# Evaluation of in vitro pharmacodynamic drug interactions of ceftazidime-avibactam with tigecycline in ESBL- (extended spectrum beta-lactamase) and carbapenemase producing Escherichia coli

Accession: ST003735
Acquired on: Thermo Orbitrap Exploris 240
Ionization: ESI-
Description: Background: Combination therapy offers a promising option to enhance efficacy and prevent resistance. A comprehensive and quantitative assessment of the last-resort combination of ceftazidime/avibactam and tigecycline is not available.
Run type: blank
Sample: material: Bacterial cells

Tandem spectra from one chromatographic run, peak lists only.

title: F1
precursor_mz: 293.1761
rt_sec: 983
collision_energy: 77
[84.0267, 561]|[105.1402, 626]|[220.1468, 3738]|[221.1549, 10000]|[236.1057, 5801]|
[274.8811, 4624]

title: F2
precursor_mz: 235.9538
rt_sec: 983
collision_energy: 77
[55.0422, 9570]|[57.9851, 8779]|[107.9998, 8389]|[170.0224, 10000]|[208.8639, 8994]

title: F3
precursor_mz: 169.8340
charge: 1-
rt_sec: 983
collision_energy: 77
[132.8680, 3389]|[134.8656, 10000]|[169.8346, 1619]

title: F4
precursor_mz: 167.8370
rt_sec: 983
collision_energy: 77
[132.8681, 10000]|[167.8369, 1339]

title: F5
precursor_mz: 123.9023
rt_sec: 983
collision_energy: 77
[41.0145, 133]|[48.9947, 98]|[82.0297, 108]|[94.0301, 229]|[123.9023, 10000]

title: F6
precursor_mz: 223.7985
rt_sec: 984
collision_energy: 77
[123.9022, 10000]|[125.9000, 9175]|[223.7986, 3052]

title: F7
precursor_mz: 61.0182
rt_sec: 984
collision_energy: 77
[60.9934, 101]|[61.0182, 10000]

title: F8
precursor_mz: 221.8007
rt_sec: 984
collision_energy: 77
[123.9023, 10000]|[221.8000, 839]

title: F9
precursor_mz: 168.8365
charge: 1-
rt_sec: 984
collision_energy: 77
[94.8958, 1103]|[168.8367, 10000]

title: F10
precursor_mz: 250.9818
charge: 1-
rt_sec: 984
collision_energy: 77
[56.0999, 6382]|[63.4304, 6816]|[85.1067, 5854]|[104.6440, 6426]|[178.9839, 10000]|
[183.8889, 7358]|[194.5177, 6152]

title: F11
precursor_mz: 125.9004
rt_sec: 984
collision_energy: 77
[49.2614, 104]|[50.1867, 110]|[52.9294, 127]|[77.0924, 124]|[83.1755, 143]|
[100.3551, 132]|[118.5597, 122]|[125.9000, 10000]

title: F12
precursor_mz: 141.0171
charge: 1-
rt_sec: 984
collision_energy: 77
[59.0139, 10000]

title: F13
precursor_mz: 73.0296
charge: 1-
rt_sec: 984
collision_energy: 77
[73.0296, 10000]

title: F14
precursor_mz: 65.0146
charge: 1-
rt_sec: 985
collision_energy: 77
[64.0067, 307]|[65.0147, 10000]

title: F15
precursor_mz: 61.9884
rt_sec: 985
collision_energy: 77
[45.9935, 673]|[61.9885, 10000]

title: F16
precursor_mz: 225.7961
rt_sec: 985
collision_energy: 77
[87.1133, 204]|[123.9023, 2251]|[125.9000, 10000]|[127.8975, 2847]|[225.7963, 2390]

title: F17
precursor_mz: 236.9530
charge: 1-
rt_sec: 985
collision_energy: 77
[59.0137, 269]|[76.9702, 294]|[88.8601, 203]|[99.9260, 3811]|[100.9342, 598]|
[114.9365, 1803]|[116.9287, 10000]|[119.8532, 208]|[141.9642, 213]|[144.9053, 300]|
[159.8916, 289]|[170.0533, 217]|[177.9023, 287]

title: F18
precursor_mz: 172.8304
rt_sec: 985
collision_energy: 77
[59.9675, 213]|[76.9702, 2512]|[94.9801, 217]|[136.9370, 411]|[154.9477, 10000]|
[172.8309, 1873]

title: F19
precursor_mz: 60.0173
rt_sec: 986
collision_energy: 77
[60.0173, 10000]

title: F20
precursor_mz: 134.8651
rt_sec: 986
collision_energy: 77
[63.8848, 146]|[99.9261, 682]|[134.8656, 10000]

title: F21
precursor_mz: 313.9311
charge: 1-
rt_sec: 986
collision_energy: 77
[54.2875, 854]|[61.2090, 879]|[61.9885, 10000]|[80.8409, 914]|[112.7016, 854]|
[121.7510, 933]

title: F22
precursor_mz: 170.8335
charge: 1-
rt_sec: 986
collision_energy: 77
[72.8846, 715]|[170.8337, 10000]

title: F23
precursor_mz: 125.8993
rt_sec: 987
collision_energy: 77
[53.4474, 188]|[58.4773, 128]|[65.3695, 141]|[125.9000, 10000]

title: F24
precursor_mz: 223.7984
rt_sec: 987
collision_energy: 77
[123.9023, 10000]|[125.8999, 9922]|[134.8665, 234]|[223.7984, 3618]

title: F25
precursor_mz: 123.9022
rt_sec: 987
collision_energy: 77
[41.0146, 148]|[82.0413, 180]|[94.0301, 90]|[120.9538, 76]|[123.9023, 10000]

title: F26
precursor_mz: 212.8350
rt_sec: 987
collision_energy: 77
[54.4985, 260]|[57.2388, 310]|[86.2842, 330]|[91.7782, 399]|[95.5400, 289]|
[114.9365, 10000]|[123.9024, 3220]|[207.5010, 408]|[212.8354, 997]

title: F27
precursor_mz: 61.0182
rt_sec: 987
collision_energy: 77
[60.9933, 119]|[61.0182, 10000]

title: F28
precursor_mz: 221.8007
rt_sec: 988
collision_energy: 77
[123.9023, 10000]|[221.8006, 1433]

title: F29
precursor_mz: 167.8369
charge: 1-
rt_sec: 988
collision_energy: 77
[132.8681, 10000]|[167.8369, 1226]

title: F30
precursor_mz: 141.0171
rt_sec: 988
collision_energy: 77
[59.0139, 10000]

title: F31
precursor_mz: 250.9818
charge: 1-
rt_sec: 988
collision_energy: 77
[78.7551, 6006]|[196.7777, 5698]|[196.9951, 10000]

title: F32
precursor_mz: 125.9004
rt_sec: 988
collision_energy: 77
[50.6309, 127]|[91.8345, 128]|[125.9000, 10000]

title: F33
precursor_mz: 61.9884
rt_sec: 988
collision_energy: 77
[45.9935, 670]|[61.9885, 10000]

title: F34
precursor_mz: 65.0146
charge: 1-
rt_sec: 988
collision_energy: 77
[45.5583, 255]|[65.0147, 10000]

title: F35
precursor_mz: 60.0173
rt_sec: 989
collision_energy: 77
[60.0173, 10000]

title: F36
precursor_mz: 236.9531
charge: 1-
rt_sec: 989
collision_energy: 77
[74.1045, 200]|[76.9701, 439]|[99.9260, 3506]|[100.9337, 421]|[114.9366, 1797]|
[114.9827, 229]|[116.9287, 10000]|[144.9066, 259]|[162.9171, 553]

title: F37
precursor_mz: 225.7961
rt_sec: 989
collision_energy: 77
[110.8897, 270]|[121.0254, 277]|[123.9023, 3030]|[125.9000, 10000]|[127.8975, 2432]|
[225.7965, 1864]

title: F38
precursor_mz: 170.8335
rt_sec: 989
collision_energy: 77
[82.8980, 819]|[124.9241, 754]|[170.8334, 10000]

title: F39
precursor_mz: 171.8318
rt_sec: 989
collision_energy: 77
[69.9480, 619]|[83.0253, 3135]|[131.1742, 638]|[132.8368, 557]|[134.8655, 9253]|
[136.8631, 10000]|[171.8324, 3911]

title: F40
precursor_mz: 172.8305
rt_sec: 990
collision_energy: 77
[76.9702, 3103]|[136.9373, 405]|[154.9478, 10000]|[172.8314, 1880]

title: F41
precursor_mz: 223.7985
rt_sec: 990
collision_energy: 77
[123.9023, 10000]|[125.9000, 9043]|[223.7986, 3132]

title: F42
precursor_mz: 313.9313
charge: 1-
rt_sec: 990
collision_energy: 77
[61.9885, 10000]|[76.5710, 832]|[174.1457, 908]|[245.7091, 1002]|[307.7716, 1021]

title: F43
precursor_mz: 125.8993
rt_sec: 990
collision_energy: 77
[41.8850, 134]|[65.0543, 130]|[65.2560, 128]|[125.9001, 10000]

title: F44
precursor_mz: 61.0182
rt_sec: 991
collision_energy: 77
[60.9931, 130]|[61.0182, 10000]

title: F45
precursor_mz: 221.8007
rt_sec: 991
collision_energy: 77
[123.9023, 10000]|[221.8006, 1348]

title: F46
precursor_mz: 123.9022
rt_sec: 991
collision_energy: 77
[41.0146, 176]|[94.0300, 235]|[123.9023, 10000]

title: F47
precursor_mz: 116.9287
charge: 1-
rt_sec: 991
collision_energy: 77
[73.0295, 307]|[87.0863, 86]|[99.9260, 3682]|[116.9286, 10000]

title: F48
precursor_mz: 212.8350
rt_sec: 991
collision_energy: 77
[114.9364, 10000]|[123.9021, 3679]|[168.0910, 265]|[212.8351, 792]

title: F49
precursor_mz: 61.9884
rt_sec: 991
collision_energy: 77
[45.9935, 724]|[61.9885, 10000]

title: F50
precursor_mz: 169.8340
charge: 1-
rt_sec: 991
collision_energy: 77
[132.8681, 3389]|[134.8656, 10000]|[169.8344, 1866]

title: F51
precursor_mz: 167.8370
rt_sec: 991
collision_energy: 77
[106.0181, 208]|[132.8681, 10000]|[167.8362, 876]

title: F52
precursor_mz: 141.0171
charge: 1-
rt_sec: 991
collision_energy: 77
[59.0139, 10000]

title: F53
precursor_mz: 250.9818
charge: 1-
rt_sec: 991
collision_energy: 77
[77.5875, 9028]|[80.4701, 9297]|[83.4721, 8213]|[89.0027, 9727]|[89.2453, 10000]|
[95.0544, 9336]|[127.8950, 8198]

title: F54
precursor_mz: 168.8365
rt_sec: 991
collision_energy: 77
[55.9632, 1643]|[59.1418, 1329]|[87.9387, 1298]|[148.4342, 1218]|[168.8366, 10000]

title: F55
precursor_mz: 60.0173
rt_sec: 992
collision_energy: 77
[59.9854, 72]|[60.0173, 10000]

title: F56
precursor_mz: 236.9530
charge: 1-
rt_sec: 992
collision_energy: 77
[76.9702, 336]|[99.9259, 2722]|[100.9339, 546]|[114.9362, 1232]|[116.9287, 10000]|
[162.9160, 379]|[177.9049, 257]|[231.1144, 206]

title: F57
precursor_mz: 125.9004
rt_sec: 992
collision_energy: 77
[45.6172, 143]|[119.0993, 135]|[125.9000, 10000]

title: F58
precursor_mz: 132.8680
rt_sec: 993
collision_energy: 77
[43.0190, 346]|[71.0139, 1741]|[72.9933, 586]|[115.0039, 3555]|[132.8682, 10000]

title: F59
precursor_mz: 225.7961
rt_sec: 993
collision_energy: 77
[59.0054, 237]|[98.0625, 203]|[123.9023, 2551]|[125.9000, 10000]|[127.8974, 2310]|
[134.8663, 319]|[192.0283, 215]|[225.7962, 1797]

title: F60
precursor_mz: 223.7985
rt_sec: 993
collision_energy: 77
[123.9023, 9282]|[125.9000, 10000]|[181.8109, 214]|[223.7988, 3550]

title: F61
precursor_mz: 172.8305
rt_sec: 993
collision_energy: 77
[76.9701, 2986]|[136.9380, 336]|[154.9477, 10000]|[172.8310, 1486]

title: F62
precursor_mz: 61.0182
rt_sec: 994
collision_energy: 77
[52.9857, 55]|[61.0182, 10000]

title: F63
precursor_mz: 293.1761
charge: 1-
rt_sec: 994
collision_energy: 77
[214.9137, 1150]|[220.1466, 6206]|[221.1553, 10000]|[227.8531, 836]|[236.1056, 5967]|
[274.8810, 7217]
